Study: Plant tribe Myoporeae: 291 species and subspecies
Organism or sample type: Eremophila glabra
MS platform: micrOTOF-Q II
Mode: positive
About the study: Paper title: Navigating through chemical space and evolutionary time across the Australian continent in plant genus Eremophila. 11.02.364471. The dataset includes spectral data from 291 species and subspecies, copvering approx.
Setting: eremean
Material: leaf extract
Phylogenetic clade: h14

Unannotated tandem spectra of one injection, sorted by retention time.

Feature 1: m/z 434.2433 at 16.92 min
189.0536(24);
191.0702(100);
203.0706(31);
205.0870(17);
227.1441(23);
229.1225(17);
233.0819(20);
245.0808(19);
259.1355(16);
269.1875(14);
297.1853(90);
298.1878(16);
315.1953(30);
357.2065(16)

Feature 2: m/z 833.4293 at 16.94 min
233.0818(9);
245.0807(13);
297.1837(12);
301.1424(13);
315.1957(4);
357.2058(100);
358.2092(22);
417.2267(6)

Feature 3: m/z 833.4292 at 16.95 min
233.0807(9);
245.0812(12);
297.1844(12);
301.1429(13);
315.1944(4);
357.2058(100);
358.2090(24);
417.2275(5)

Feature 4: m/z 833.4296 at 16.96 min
233.0808(9);
245.0804(12);
297.1853(12);
301.1435(13);
315.1947(5);
357.2061(100);
358.2095(24);
417.2278(5)

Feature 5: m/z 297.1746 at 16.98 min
83.0475(43);
157.0629(33);
171.0820(28);
185.0970(64);
186.0961(26);
187.1143(30);
199.1102(41);
213.1287(100);
227.1061(47);
227.1401(45);
229.1262(50);
241.1242(75);
255.1426(59);
255.1768(78)

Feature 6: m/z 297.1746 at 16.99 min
83.0497(50);
171.0816(75);
185.0987(95);
197.0930(38);
199.1109(79);
213.0973(39);
213.1279(98);
227.1060(80);
227.1424(41);
229.1223(61);
241.1234(100);
255.1347(75);
269.1939(42);
279.1746(44)

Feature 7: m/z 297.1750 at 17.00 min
83.0492(72);
157.0663(52);
171.0792(66);
173.0975(43);
185.0964(93);
187.0829(39);
199.1139(95);
213.1269(85);
215.1075(47);
227.1341(100);
229.1265(59);
241.1208(75);
255.1378(69);
269.1863(58)

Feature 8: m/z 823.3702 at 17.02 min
271.1339(42);
313.1759(37);
317.1448(13);
331.1613(12);
355.1844(21);
373.1874(19);
391.2063(16);
415.2087(69);
416.2179(28);
433.2193(95);
434.2359(15);
805.3790(100);
806.3943(62);
807.3883(13)

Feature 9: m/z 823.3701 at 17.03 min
271.1323(37);
313.1761(36);
314.1803(16);
331.1502(25);
355.1931(18);
373.1989(29);
391.2173(17);
415.2147(56);
416.2165(21);
433.2252(80);
434.2378(19);
805.3809(100);
806.3746(76);
807.3921(16)

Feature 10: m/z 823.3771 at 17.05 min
271.1353(25);
313.1786(23);
317.1400(10);
331.1527(16);
355.1914(24);
373.1945(31);
415.2093(49);
415.2640(21);
416.2127(14);
433.2230(62);
434.2261(22);
805.3722(100);
806.3873(57);
807.3711(20)

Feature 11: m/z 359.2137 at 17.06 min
145.0655(54);
159.0810(83);
177.0516(35);
185.0953(34);
189.0537(42);
191.1056(60);
203.0710(100);
213.1260(78);
229.1252(47);
241.1207(40);
259.1345(51);
297.1839(79);
298.1864(40);
299.2028(51)

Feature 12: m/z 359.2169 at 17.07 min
145.0638(67);
159.0815(65);
177.0536(41);
189.0539(43);
191.1090(35);
199.1142(32);
203.0721(100);
213.1278(42);
229.1240(42);
243.1344(40);
259.1313(48);
297.1863(86);
298.1925(34);
299.2002(58)

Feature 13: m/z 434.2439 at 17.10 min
189.0528(25);
191.0710(100);
203.0708(26);
205.0856(25);
227.1441(18);
229.1249(21);
233.0808(20);
245.0808(15);
245.1175(15);
259.1326(16);
297.1843(88);
298.1909(18);
315.1965(28);
357.2067(16)

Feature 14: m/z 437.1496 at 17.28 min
190.0944(5);
191.0687(10);
192.0752(19);
233.0822(9);
234.0795(6);
270.1784(5);
297.1762(6);
298.1937(9);
327.0839(100);
328.0887(16);
328.1680(7);
329.0988(6);
437.1558(9)

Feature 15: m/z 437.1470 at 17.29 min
192.0776(7);
205.0850(4);
234.0866(6);
256.1572(5);
297.1865(5);
298.1834(8);
327.0866(100);
328.0871(28);
329.1093(4)

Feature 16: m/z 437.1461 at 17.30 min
327.0870(100);
328.0882(25);
329.0941(9);
369.0948(5)

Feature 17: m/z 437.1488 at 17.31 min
192.0723(5);
327.0870(100);
328.0912(22)

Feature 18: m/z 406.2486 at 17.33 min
109.1044(11);
159.0801(32);
171.0868(8);
185.1297(5);
187.0737(20);
199.1112(11);
213.1275(46);
227.1415(8);
241.1196(29);
242.1283(10);
255.1397(7);
269.1898(100);
270.1903(19);
297.1830(20)

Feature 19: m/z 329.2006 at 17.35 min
109.0994(22);
143.0840(15);
159.0826(39);
171.0807(29);
185.0950(36);
187.0772(42);
199.1131(34);
211.1545(11);
213.1276(100);
214.1336(24);
227.1436(13);
241.1238(19);
269.1913(99);
270.1927(23)

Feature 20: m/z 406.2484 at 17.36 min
109.1003(4);
159.0791(21);
171.0830(6);
185.0931(9);
187.0746(14);
199.1130(8);
213.1292(44);
214.1301(7);
241.1233(35);
242.1253(8);
255.1365(7);
269.1889(100);
270.1910(30);
297.1867(14)

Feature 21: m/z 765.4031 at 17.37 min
297.1877(17);
313.1864(23);
315.1937(17);
331.1937(71);
332.2016(22);
349.2000(28);
399.2187(13);
415.2254(13);
433.2159(17);
729.3906(29);
730.4273(25);
747.4105(100);
748.4132(74);
749.4075(12)

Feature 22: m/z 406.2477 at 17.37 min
109.1010(6);
159.0814(17);
160.0842(5);
171.0846(5);
185.0953(7);
187.0737(14);
199.1132(10);
213.1247(46);
214.1388(5);
241.1226(37);
255.1395(8);
269.1910(100);
270.1925(21);
297.1871(14)

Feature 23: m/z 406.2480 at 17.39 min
159.0819(19);
185.0969(9);
187.0742(14);
199.1129(9);
201.0897(5);
213.1268(39);
214.1302(9);
227.1379(7);
241.1240(26);
242.1257(6);
255.1371(10);
269.1894(100);
270.1924(23);
297.1878(14)

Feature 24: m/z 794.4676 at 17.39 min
269.1893(23);
270.1836(6);
271.1331(7);
297.1843(15);
309.1839(6);
317.1347(16);
329.2145(63);
330.2196(19);
331.2000(5);
345.1637(4);
406.2574(100);
407.2585(29);
408.2668(11);
776.4597(5)

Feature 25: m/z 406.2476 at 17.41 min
109.1038(6);
159.0810(20);
173.0977(6);
185.0984(9);
187.0750(21);
199.1100(10);
213.1297(37);
214.1260(9);
241.1239(42);
255.1335(10);
269.1904(100);
270.1924(29);
273.1462(7);
297.1867(15)

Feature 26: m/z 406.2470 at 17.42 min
159.0806(22);
185.0934(8);
187.0778(15);
201.0885(8);
213.1275(51);
214.1321(8);
227.1439(5);
241.1236(42);
242.1291(7);
255.1372(9);
269.1924(100);
270.1968(13);
273.1493(7);
297.1848(13)

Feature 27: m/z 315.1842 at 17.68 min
67.0541(18);
68.0611(7);
109.1013(100);
110.1034(9);
207.1009(12);
231.0989(10)

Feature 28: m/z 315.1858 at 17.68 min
67.0543(18);
81.0703(6);
109.1019(100);
110.1056(6);
189.0923(6);
207.1016(14);
231.1029(6)

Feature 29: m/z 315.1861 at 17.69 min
67.0543(13);
81.0692(5);
109.1011(100);
110.1044(15);
189.0900(9);
207.1022(15);
208.1076(4);
231.1024(6)

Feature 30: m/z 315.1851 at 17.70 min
67.0542(13);
81.0683(7);
109.1014(100);
110.1048(9);
189.0933(6);
207.1019(12);
231.1013(6)

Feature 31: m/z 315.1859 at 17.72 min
67.0552(14);
81.0690(6);
109.1015(100);
110.1046(7);
189.0903(6);
207.1020(14)

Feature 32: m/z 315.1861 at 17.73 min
67.0547(15);
81.0707(7);
109.1017(100);
110.1049(8);
189.0913(6);
207.1015(14)

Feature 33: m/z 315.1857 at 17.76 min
67.0541(16);
81.0702(7);
109.1015(100);
110.1053(10);
189.0910(5);
207.1020(14)

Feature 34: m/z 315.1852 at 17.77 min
67.0542(18);
81.0699(5);
109.1013(100);
110.1052(7);
189.0904(6);
207.1019(12)

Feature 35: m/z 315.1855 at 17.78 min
67.0545(19);
81.0693(7);
109.1013(100);
110.1054(8);
189.0913(6);
207.1014(17);
231.1021(5)

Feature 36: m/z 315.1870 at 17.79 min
67.0545(16);
81.0697(6);
109.1014(100);
110.1045(8);
189.0905(6);
207.1028(12);
231.1019(6)

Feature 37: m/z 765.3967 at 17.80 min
297.1891(12);
313.1777(34);
315.1982(14);
331.1879(100);
332.1904(19);
349.1993(31);
357.2081(12);
729.3997(46);
730.4014(18);
730.4733(16);
747.4108(80);
748.4335(34);
749.3954(11);
749.4576(20)

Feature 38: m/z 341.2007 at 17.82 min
69.0791(7);
109.1068(7);
159.0816(7);
175.0933(6);
177.0881(6);
191.1045(18);
225.1365(5);
238.1296(6);
239.1496(11);
240.1419(5);
281.1884(100);
282.1921(18);
299.2054(12);
341.2026(6)

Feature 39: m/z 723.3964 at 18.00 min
191.0689(9);
205.1041(5);
257.1235(11);
269.1947(6);
271.1299(5);
313.1805(73);
314.1945(18);
317.1446(27);
332.1997(5);
355.1766(7);
373.2023(100);
374.2029(27);
391.2090(52);
392.2206(14)

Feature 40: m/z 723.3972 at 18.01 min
127.1134(7);
191.0753(5);
257.1167(8);
313.1796(79);
314.1779(13);
317.1391(32);
317.1940(7);
331.1954(5);
355.1865(7);
373.2009(100);
374.2065(36);
375.2214(5);
391.2083(66);
392.2143(14)

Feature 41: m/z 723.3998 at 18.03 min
203.0707(6);
257.1163(9);
269.1973(5);
313.1812(54);
314.1876(15);
317.1429(15);
318.1377(8);
331.1835(5);
373.2032(100);
374.2063(21);
391.2110(52);
392.2205(10)

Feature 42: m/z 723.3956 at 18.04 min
127.1140(7);
191.0744(6);
205.0811(5);
257.1169(9);
313.1843(48);
314.1810(12);
315.2014(5);
317.1356(21);
318.1439(7);
331.1918(5);
373.2022(100);
374.2013(22);
391.2147(49);
392.2114(18)

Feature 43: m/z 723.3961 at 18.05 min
191.0708(4);
257.1159(6);
269.1857(4);
313.1821(54);
314.1886(9);
315.2055(5);
317.1405(13);
331.1942(4);
373.2030(100);
374.2088(23);
391.2126(48);
392.2171(13)

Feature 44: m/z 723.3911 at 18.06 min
191.0681(6);
217.0820(4);
257.1179(6);
313.1817(54);
314.1856(16);
317.1374(15);
331.1992(6);
373.2014(100);
374.2080(20);
375.2085(6);
391.2101(56);
392.2133(16)

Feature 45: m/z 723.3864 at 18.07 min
127.1131(6);
203.0733(5);
257.1179(7);
269.1863(5);
313.1822(49);
314.1829(12);
317.1414(22);
373.2032(100);
374.2099(25);
391.2162(56);
392.2154(18)

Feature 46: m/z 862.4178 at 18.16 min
313.1793(7);
373.1907(6);
433.2190(10);
725.3575(6);
767.3710(8);
827.3906(24);
828.3900(9);
829.3769(13);
845.4127(100);
846.4170(55);
846.5610(15);
846.8148(6);
847.3890(19);
848.4625(6)

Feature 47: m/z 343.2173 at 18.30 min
159.0810(16);
161.0948(49);
171.0792(15);
173.0963(25);
175.1134(62);
185.0989(24);
187.1085(17);
199.1102(14);
213.1302(19);
215.1443(12);
227.1438(100);
228.1474(24);
241.1553(19);
283.2109(27)

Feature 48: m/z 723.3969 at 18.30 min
127.1086(8);
257.1184(5);
269.1840(6);
313.1812(54);
314.1835(25);
315.2040(5);
316.2156(7);
317.1394(12);
317.1780(9);
331.1884(7);
373.2017(100);
374.2032(26);
391.2152(63);
392.2200(15)

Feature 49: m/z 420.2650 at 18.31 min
161.0959(20);
173.0985(11);
175.1107(45);
185.0982(13);
187.1096(12);
201.1298(19);
213.1288(18);
215.1453(10);
219.1003(15);
227.1443(100);
228.1458(19);
241.1598(15);
283.2065(72);
284.2113(27)

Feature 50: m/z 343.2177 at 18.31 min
81.0700(21);
109.1027(10);
161.0959(45);
171.0809(14);
173.0958(18);
175.1136(73);
185.0962(20);
199.1129(15);
201.1273(23);
213.1261(18);
215.1416(14);
227.1429(100);
228.1485(20);
283.2086(28)

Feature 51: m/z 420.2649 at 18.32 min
161.0979(27);
173.0938(21);
175.1114(45);
185.1007(10);
187.1162(10);
199.1102(12);
201.1349(13);
213.1310(13);
219.1013(12);
227.1444(100);
228.1480(20);
241.1642(13);
283.2063(81);
284.2126(14)

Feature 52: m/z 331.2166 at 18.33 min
69.0697(10);
71.0842(25);
121.0615(9);
147.0772(17);
159.0804(100);
160.0824(13);
161.0934(21);
173.0962(24);
187.0767(48);
188.0926(9);
201.0932(12);
201.1234(11);
215.1431(32);
271.2073(28)

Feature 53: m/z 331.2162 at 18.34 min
71.0867(20);
95.0850(9);
147.0805(19);
159.0812(100);
160.0867(12);
161.0977(16);
173.1019(8);
175.1107(12);
187.0755(36);
187.1085(25);
201.0934(9);
215.1446(37);
271.2060(26);
272.2081(9)

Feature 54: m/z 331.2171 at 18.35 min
69.0673(9);
71.0857(19);
95.0866(10);
147.0817(12);
159.0816(100);
160.0847(19);
161.0949(16);
173.0984(18);
175.1136(9);
187.0776(31);
189.1261(7);
201.1249(14);
215.1452(30);
271.2046(20)

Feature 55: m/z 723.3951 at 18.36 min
127.1118(7);
147.0957(5);
177.0760(4);
191.0788(6);
257.1154(7);
313.1831(68);
314.2002(14);
317.1420(17);
318.1431(6);
331.1859(6);
373.2031(100);
374.2005(30);
391.2149(48);
392.2121(19)

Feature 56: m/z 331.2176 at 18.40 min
71.0839(18);
121.0639(8);
131.0852(9);
145.0653(13);
159.0812(100);
160.0864(12);
161.0969(14);
171.0905(8);
173.0959(18);
187.0758(40);
187.1087(17);
201.1254(22);
215.1383(24);
271.2053(18)

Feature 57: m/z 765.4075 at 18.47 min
297.1845(45);
313.1795(47);
314.1879(12);
315.2023(12);
317.1413(25);
357.2059(24);
373.1994(92);
374.2098(26);
391.2138(66);
392.2141(11);
687.3839(14);
747.4111(100);
748.4139(61);
749.4296(16)

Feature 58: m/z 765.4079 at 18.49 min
297.1879(39);
313.1819(59);
313.2319(18);
314.1825(18);
317.1356(19);
357.2127(24);
373.2023(85);
374.2052(22);
391.2135(71);
392.2129(15);
687.3896(17);
747.4070(100);
748.4053(57);
749.4286(14)

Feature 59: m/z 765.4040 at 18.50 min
297.1859(25);
313.1858(42);
314.2016(10);
317.1378(10);
331.1903(11);
357.2050(17);
359.2170(11);
373.2024(80);
374.2001(20);
391.2094(46);
687.4072(14);
747.4089(100);
748.4128(46);
749.4147(13)

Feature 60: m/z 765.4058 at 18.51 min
177.0901(12);
297.1837(40);
299.2002(16);
313.1802(64);
317.1395(14);
317.2016(14);
359.2168(12);
373.2038(100);
374.1996(20);
391.2149(56);
392.2170(14);
687.3828(14);
747.4142(84);
748.4117(41)

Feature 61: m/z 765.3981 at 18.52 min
297.1873(35);
299.1970(16);
313.1795(73);
317.1351(26);
317.2135(22);
331.1889(14);
333.2061(20);
357.2041(18);
359.2206(15);
373.2051(100);
374.2042(17);
391.2104(71);
747.4083(94);
748.4149(44)

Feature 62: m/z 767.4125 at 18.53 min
297.1920(23);
299.2029(46);
313.1801(36);
317.1313(17);
317.2040(17);
357.2035(19);
359.2170(43);
373.2013(100);
374.1975(26);
391.2074(57);
392.2101(20);
747.4232(32);
748.4233(46);
749.4223(18)

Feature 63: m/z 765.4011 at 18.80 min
299.2021(13);
313.1778(53);
314.1765(16);
317.1432(12);
333.2052(13);
355.1890(35);
373.2004(68);
374.2151(14);
391.2101(25);
392.2307(15);
415.2094(85);
416.2098(22);
433.2228(100);
434.2276(32)

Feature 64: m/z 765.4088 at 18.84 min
313.1794(53);
317.1399(15);
355.1907(26);
373.2013(76);
374.2021(15);
391.2184(31);
415.2125(92);
416.2104(21);
433.2238(100);
434.2240(17);
729.4075(15);
747.4141(38);
747.5186(15);
748.4113(31)

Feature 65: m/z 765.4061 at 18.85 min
297.1890(15);
313.1792(74);
317.1390(15);
355.1873(37);
373.2036(100);
374.2057(25);
391.2185(49);
415.2097(96);
416.2151(37);
433.2219(98);
434.2273(28);
729.3998(15);
747.4136(63);
748.4111(30)

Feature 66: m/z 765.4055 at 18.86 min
297.1901(17);
313.1826(65);
317.1418(23);
355.1913(35);
373.2039(100);
374.2049(24);
391.2126(51);
415.2136(70);
416.2122(26);
433.2228(78);
434.2245(18);
747.4172(91);
748.4174(49);
749.4065(17)

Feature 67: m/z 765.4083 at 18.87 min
297.1822(21);
313.1808(76);
317.1367(23);
355.1958(22);
357.2045(21);
373.2010(98);
374.2053(24);
391.2182(51);
415.2144(45);
416.2120(24);
433.2229(57);
729.3965(20);
747.4053(100);
748.4152(47)

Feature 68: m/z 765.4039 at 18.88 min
313.1789(60);
314.1891(15);
317.1403(16);
357.2056(16);
373.2012(81);
374.1994(23);
391.2099(47);
392.2119(16);
415.2088(45);
416.2108(18);
433.2221(48);
729.4023(25);
747.4099(100);
748.4116(39)

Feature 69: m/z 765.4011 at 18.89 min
297.1832(19);
313.1807(56);
317.1399(14);
355.1888(14);
357.2051(17);
373.2026(83);
374.2066(19);
391.2142(46);
415.2104(37);
433.2234(34);
434.2221(16);
729.3943(21);
747.4095(100);
748.4091(55)

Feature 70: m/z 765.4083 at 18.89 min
297.1927(14);
313.1796(54);
317.1437(15);
355.1941(14);
357.2037(28);
373.2053(79);
374.2031(21);
391.2151(44);
392.2188(15);
415.2105(35);
433.2261(31);
729.3953(29);
747.4062(100);
748.4081(58)

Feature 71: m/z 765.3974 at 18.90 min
297.1835(24);
313.1796(59);
314.1842(18);
317.1432(22);
355.1903(21);
373.2036(78);
374.2018(26);
391.2151(55);
415.2071(64);
433.2233(38);
729.4004(20);
730.3898(18);
747.4146(100);
748.4188(48)

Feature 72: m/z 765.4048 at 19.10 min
313.1843(44);
314.1957(9);
355.1892(17);
356.1904(10);
373.2059(43);
374.2005(13);
391.2122(21);
392.2176(9);
415.2144(98);
416.2137(29);
433.2225(100);
434.2273(34);
434.2742(14);
747.4098(9)

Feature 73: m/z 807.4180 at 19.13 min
297.1909(16);
313.1801(43);
317.1360(21);
357.2073(14);
373.2032(71);
374.2107(20);
391.2146(49);
711.3817(18);
729.4081(24);
730.4233(14);
771.4290(29);
789.4235(100);
790.4328(64);
791.4457(14)

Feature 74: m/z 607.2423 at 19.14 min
145.1019(54);
547.2292(100);
548.2332(64);
579.2492(61)

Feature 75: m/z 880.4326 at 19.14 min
245.0778(9);
295.1661(6);
299.1285(16);
305.1075(6);
313.1816(6);
317.1408(38);
355.1898(100);
356.2062(16);
359.1497(32);
360.1602(6);
415.2138(46);
416.2132(16);
431.2002(8);
432.2106(12)

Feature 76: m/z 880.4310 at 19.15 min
245.0825(10);
267.1326(7);
299.1316(9);
313.1851(13);
317.1422(26);
318.1403(6);
355.1895(100);
356.1934(21);
359.1506(34);
360.1507(8);
415.2140(34);
416.2265(12);
431.2141(13);
432.1932(7)

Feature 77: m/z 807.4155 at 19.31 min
297.1843(32);
299.1917(10);
313.1803(15);
355.1942(17);
357.2090(24);
373.2055(16);
415.2122(49);
416.2166(16);
433.2227(49);
434.2218(14);
434.2585(13);
789.4230(100);
790.4232(54);
791.4142(21)

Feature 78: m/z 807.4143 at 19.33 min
297.1857(31);
317.1392(9);
355.1955(13);
357.2039(20);
359.2279(14);
373.2033(16);
415.2133(48);
416.2160(14);
433.2231(49);
434.2190(14);
789.4225(100);
790.4254(56);
790.5345(19);
791.4446(8)

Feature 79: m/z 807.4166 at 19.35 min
297.1871(27);
299.1993(10);
313.1834(13);
355.1887(18);
357.2064(22);
359.2239(14);
373.2046(20);
415.2115(46);
416.2147(20);
433.2242(40);
434.2248(12);
789.4182(100);
790.4229(50);
791.4375(15)

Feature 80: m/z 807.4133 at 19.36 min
297.1827(28);
299.2001(11);
313.1824(11);
355.1879(17);
357.2012(14);
359.2180(9);
373.1998(13);
391.2128(10);
415.2127(37);
433.2261(35);
434.2263(8);
789.4210(100);
790.4273(53);
791.4485(10)

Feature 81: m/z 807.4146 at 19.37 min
297.1846(25);
299.2023(7);
313.1794(22);
355.1904(12);
357.2061(17);
373.1997(20);
391.2108(17);
415.2124(36);
433.2258(38);
434.2244(9);
771.3975(7);
789.4200(100);
790.4240(48);
791.4287(9)

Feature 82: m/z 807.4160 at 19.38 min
297.1852(26);
299.2037(10);
313.1795(18);
317.1340(12);
357.2054(22);
359.2158(12);
373.2056(30);
391.2100(14);
415.2145(35);
433.2210(40);
434.2299(10);
789.4231(100);
790.4236(60);
791.4367(17)

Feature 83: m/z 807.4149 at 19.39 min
297.1847(25);
313.1820(19);
355.1942(15);
357.1989(20);
359.2195(10);
373.2010(43);
391.2129(22);
415.2168(32);
433.2218(36);
434.2337(11);
771.4020(15);
789.4185(100);
790.4255(54);
791.4246(12)

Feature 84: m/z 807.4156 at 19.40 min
297.1884(20);
313.1819(37);
373.2001(42);
374.2071(13);
391.2138(35);
415.2173(30);
433.2223(26);
711.3903(12);
729.3969(13);
771.4055(24);
772.4059(16);
789.4174(100);
790.4236(68);
791.4222(18)

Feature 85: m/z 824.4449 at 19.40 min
313.1835(19);
355.1920(13);
357.2031(15);
373.2031(63);
374.1965(18);
391.2143(38);
415.2119(26);
433.2262(19);
729.4031(15);
771.3893(24);
789.4154(100);
790.4273(69);
791.4034(13);
791.4471(13)

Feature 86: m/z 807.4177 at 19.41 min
297.1869(15);
313.1809(33);
373.2025(57);
374.2035(17);
391.2142(30);
392.2135(10);
415.2146(13);
433.2202(16);
711.3862(11);
771.4066(23);
772.4171(11);
789.4222(100);
790.4249(55);
791.4366(15)

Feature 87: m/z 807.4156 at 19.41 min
297.1827(17);
313.1793(36);
355.1912(12);
357.2025(11);
373.2007(62);
374.2050(15);
391.2128(33);
415.2111(11);
433.2220(13);
729.4044(11);
771.4092(26);
772.4061(17);
789.4215(100);
790.4176(43)

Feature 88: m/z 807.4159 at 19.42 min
295.1719(11);
297.1849(11);
313.1791(39);
355.1965(12);
373.2027(62);
374.2050(13);
391.2130(37);
711.3903(12);
729.3979(15);
771.4022(35);
772.4152(15);
789.4197(100);
790.4258(58);
791.4281(16)

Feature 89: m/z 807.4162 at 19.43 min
297.1829(22);
313.1826(41);
314.1838(11);
355.1888(13);
373.2024(58);
374.2047(14);
391.2142(38);
415.2095(10);
729.4066(14);
771.4064(36);
772.4129(18);
789.4206(100);
790.4274(52);
791.4249(13)

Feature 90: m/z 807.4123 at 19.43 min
295.1704(13);
297.1839(14);
313.1805(33);
373.1992(71);
374.2068(13);
391.2104(43);
392.2134(10);
399.2156(12);
729.3943(13);
771.4074(35);
772.4087(20);
789.4199(100);
790.4218(54);
791.4227(15)

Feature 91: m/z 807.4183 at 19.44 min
295.1661(12);
297.1856(12);
313.1806(38);
314.1839(10);
357.2084(10);
373.1990(70);
391.2121(42);
392.2150(13);
729.3835(13);
771.4106(27);
772.4161(18);
789.4183(100);
790.4225(56);
791.4257(11)
